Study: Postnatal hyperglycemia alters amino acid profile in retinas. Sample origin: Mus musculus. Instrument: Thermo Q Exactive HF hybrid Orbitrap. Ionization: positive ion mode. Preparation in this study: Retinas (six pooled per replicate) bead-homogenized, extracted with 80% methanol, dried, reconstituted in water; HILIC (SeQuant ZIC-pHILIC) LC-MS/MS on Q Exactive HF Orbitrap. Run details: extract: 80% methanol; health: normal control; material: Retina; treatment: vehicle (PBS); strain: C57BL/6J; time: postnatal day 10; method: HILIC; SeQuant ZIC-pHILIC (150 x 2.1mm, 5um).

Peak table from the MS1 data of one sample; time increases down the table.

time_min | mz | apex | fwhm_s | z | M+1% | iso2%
3.28 | 198.1486 | 2.1e5 | 6 | - | - | -
3.28 | 275.1419 | 1.9e5 | 6 | - | - | -
3.28 | 184.0603 | 1.9e5 | 6 | - | - | -
3.28 | 102.0918 | 1.9e5 | 9 | - | - | -
3.28 | 153.0909 | 1.6e5 | 8 | - | - | -
3.28 | 155.1065 | 1.5e5 | 24 | - | - | -
3.28 | 220.0966 | 1.5e5 | 6 | - | - | -
3.28 | 231.1701 | 1.4e5 | 6 | - | - | -
3.28 | 130.0864 | 1.4e5 | 10 | - | - | -
3.28 | 201.1119 | 1.3e5 | 7 | - | - | -
3.28 | 120.0810 | 1.3e5 | 6 | - | - | -
3.28 | 180.0809 | 1.3e5 | 6 | - | - | -
3.28 | 342.2635 | 1.3e5 | 7 | - | - | -
3.28 | 161.1284 | 1.3e5 | 6 | - | - | -
3.28 | 288.2164 | 1.2e5 | 6 | - | - | -
3.28 | 170.0811 | 1.2e5 | 9 | - | - | -
3.28 | 95.0860 | 1.2e5 | 43 | - | - | -
3.28 | 173.1284 | 1.2e5 | 6 | - | - | -
3.28 | 216.1228 | 1.1e5 | 9 | - | - | -
3.28 | 188.1391 | 1.1e5 | 6 | - | - | -
3.28 | 208.0459 | 1.1e5 | 5 | - | - | -
3.28 | 170.1174 | 1.0e5 | 16 | - | - | -
3.28 | 204.0687 | 1.0e5 | 6 | - | - | -
3.28 | 288.0129 | 9.9e4 | 5 | - | - | -
3.28 | 251.1483 | 9.8e4 | 5 | - | - | -
3.28 | 109.0652 | 9.6e4 | 8 | - | - | -
3.28 | 300.2164 | 9.5e4 | 6 | - | - | -
3.28 | 133.0794 | 9.4e4 | 13 | - | - | -
3.28 | 272.1599 | 9.0e4 | 8 | - | - | -
3.28 | 262.1105 | 8.8e4 | 11 | - | - | -
3.28 | 119.0640 | 8.7e4 | 10 | - | - | -
3.28 | 210.1121 | 8.6e4 | 6 | - | - | -
3.28 | 299.1633 | 8.4e4 | 5 | - | - | -
3.28 | 226.1435 | 8.1e4 | 5 | - | - | -
3.28 | 125.0963 | 8.1e4 | 11 | - | - | -
3.28 | 326.9796 | 8.0e4 | 5 | - | - | -
3.28 | 144.1019 | 8.0e4 | 9 | - | - | -
3.28 | 112.0761 | 7.8e4 | 9 | - | - | -
3.28 | 188.1279 | 7.8e4 | 9 | - | - | -
3.28 | 166.0974 | 7.8e4 | 29 | - | - | -
3.28 | 228.1340 | 7.8e4 | 7 | - | - | -
3.28 | 143.1067 | 7.4e4 | 11 | - | - | -
3.28 | 202.1435 | 7.3e4 | 39 | - | - | -
3.28 | 172.0967 | 7.2e4 | 7 | - | - | -
3.28 | 285.1692 | 6.9e4 | 6 | - | - | -
3.28 | 260.1389 | 6.7e4 | 6 | - | - | -
3.28 | 267.1584 | 6.6e4 | 11 | - | - | -
3.28 | 340.2591 | 6.5e4 | 7 | - | - | -
3.28 | 290.1592 | 6.4e4 | 6 | - | - | -
3.28 | 213.1230 | 6.3e4 | 11 | - | - | -
3.28 | 233.0951 | 6.2e4 | 7 | - | - | -
3.28 | 199.0963 | 6.1e4 | 6 | - | - | -
3.28 | 163.1229 | 6.1e4 | 10 | - | - | -
3.28 | 143.0815 | 5.5e4 | 9 | - | - | -
3.28 | 246.0790 | 5.4e4 | 7 | - | - | -
3.28 | 212.1276 | 4.7e4 | 6 | - | - | -
3.28 | 196.0966 | 4.7e4 | 12 | - | - | -
3.28 | 200.1279 | 4.6e4 | 13 | - | - | -
3.28 | 243.1338 | 4.6e4 | 6 | - | - | -
3.28 | 107.0860 | 4.5e4 | 6 | - | - | -
3.28 | 260.1489 | 4.3e4 | 9 | - | - | -
3.28 | 246.1331 | 4.2e4 | 5 | - | - | -
3.28 | 101.0602 | 4.1e4 | 15 | - | - | -
3.28 | 154.0862 | 3.9e4 | 13 | - | - | -
3.28 | 84.0563 | 3.8e4 | 81 | - | - | -
3.28 | 288.2527 | 3.7e4 | 9 | - | - | -
3.28 | 181.0858 | 3.6e4 | 7 | - | - | -
3.28 | 290.0083 | 3.6e4 | 9 | - | - | -
3.30 | 174.1488 | 2.8e5 | 19 | - | - | -
3.30 | 285.1329 | 1.3e5 | 11 | - | - | -
3.30 | 402.2120 | 1.3e5 | 6 | - | - | -
3.30 | 185.1282 | 1.1e5 | 15 | - | - | -
3.30 | 157.1698 | 1.1e5 | 48 | - | - | -
3.30 | 134.0635 | 1.1e5 | 13 | - | - | -
3.30 | 216.1340 | 9.5e4 | 11 | - | - | -
3.30 | 186.1123 | 9.2e4 | 27 | - | - | -
3.30 | 263.1385 | 8.1e4 | 6 | - | - | -
3.30 | 195.1127 | 7.5e4 | 9 | - | - | -
3.30 | 244.1651 | 7.5e4 | 9 | - | - | -
3.30 | 261.1205 | 6.4e4 | 14 | - | - | -
3.30 | 236.1490 | 6.3e4 | 12 | - | - | -
3.30 | 286.2008 | 6.1e4 | 9 | - | - | -
3.30 | 214.1546 | 5.8e4 | 9 | - | - | -
3.30 | 364.1963 | 5.7e4 | 6 | - | - | -
3.30 | 212.0388 | 4.2e4 | 20 | - | - | -
3.30 | 259.1518 | 3.7e4 | 21 | - | - | -
3.33 | 330.2270 | 2.4e5 | 14 | 1 | 18 | -
3.33 | 307.1146 | 1.6e5 | 17 | - | - | -
3.33 | 150.0549 | 5.8e4 | 11 | - | - | -
3.36 | 98.0718 | 2.3e5 | 6 | - | - | -
3.36 | 112.0873 | 1.6e5 | 10 | - | - | -
3.36 | 212.1488 | 1.3e5 | 23 | - | - | -
3.36 | 140.0818 | 8.8e4 | 15 | - | - | -
3.36 | 110.0717 | 7.5e4 | 56 | - | - | -
3.36 | 296.1349 | 6.9e4 | 23 | - | - | -
3.36 | 122.0715 | 3.9e4 | 8 | - | - | -
3.36 | 215.9781 | 3.8e4 | 11 | - | - | -
3.38 | 279.1370 | 5.5e4 | 19 | - | - | -
3.38 | 224.0407 | 4.2e4 | 20 | - | - | -
3.38 | 267.0758 | 3.9e4 | 13 | - | - | -
